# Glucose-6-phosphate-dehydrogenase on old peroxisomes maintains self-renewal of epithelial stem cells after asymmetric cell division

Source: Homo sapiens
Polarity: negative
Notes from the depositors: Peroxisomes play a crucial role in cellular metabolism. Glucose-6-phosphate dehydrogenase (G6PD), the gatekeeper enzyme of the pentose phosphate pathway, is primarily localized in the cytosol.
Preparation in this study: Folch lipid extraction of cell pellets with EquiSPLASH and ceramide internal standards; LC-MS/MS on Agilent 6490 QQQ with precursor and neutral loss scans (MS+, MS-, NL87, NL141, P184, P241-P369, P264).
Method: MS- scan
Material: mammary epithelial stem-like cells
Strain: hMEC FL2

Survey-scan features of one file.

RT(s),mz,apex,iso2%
36,455.100,2.0e4,-
42,431.100,2.8e3,-
56,441.100,3.7e2,-
163,563.300,5.5e2,-
171,572.300,2.4e3,-
174,573.400,3.0e4,-
174,574.300,9.5e3,-
174,553.300,1.7e3,-
177,484.300,1.7e3,-
182,485.300,2.5e4,-
191,575.300,6.9e2,-
292,400.300,4.7e2,-
294,408.300,3.1e3,-
350,573.400,3.4e2,-
353,452.900,4.3e2,-
426,520.900,8.1e2,-
446,452.900,3.9e2,-
491,453.000,5.2e2,-
519,520.900,5.7e2,-
575,594.300,3.3e3,-
575,883.400,1.5e3,-
578,732.400,5.7e2,-
707,642.400,2.4e3,-
802,768.400,2.0e3,-
981,520.900,9.9e2,-
984,400.900,5.8e2,-
1032,859.700,2.3e3,-
1071,520.900,1.1e3,-
1113,520.900,9.9e2,-
1161,442.900,5.7e2,-
1164,452.900,9.6e2,-
1203,520.900,1.3e3,-
1236,656.900,5.4e2,-
1236,401.900,4.3e2,-
1259,965.900,6.1e2,-
1295,521.900,4.9e2,-
1315,401.900,5.3e2,-
1332,656.900,5.1e2,-
1337,588.900,4.7e2,-
1346,520.900,2.5e3,-
1388,401.900,6.4e2,-
1391,656.900,5.4e2,-
1402,578.900,6.8e2,-
1422,452.900,1.4e3,-
1472,578.900,5.7e2,-
1497,401.900,6.7e2,-
1514,520.900,9.8e2,-
1522,452.900,1.3e3,-
1559,442.900,8.6e2,-
1587,520.900,2.0e3,-
1590,452.900,2.1e3,-
1598,412.000,7.7e2,-
1598,401.000,6.2e2,-
1612,411.900,7.1e2,-
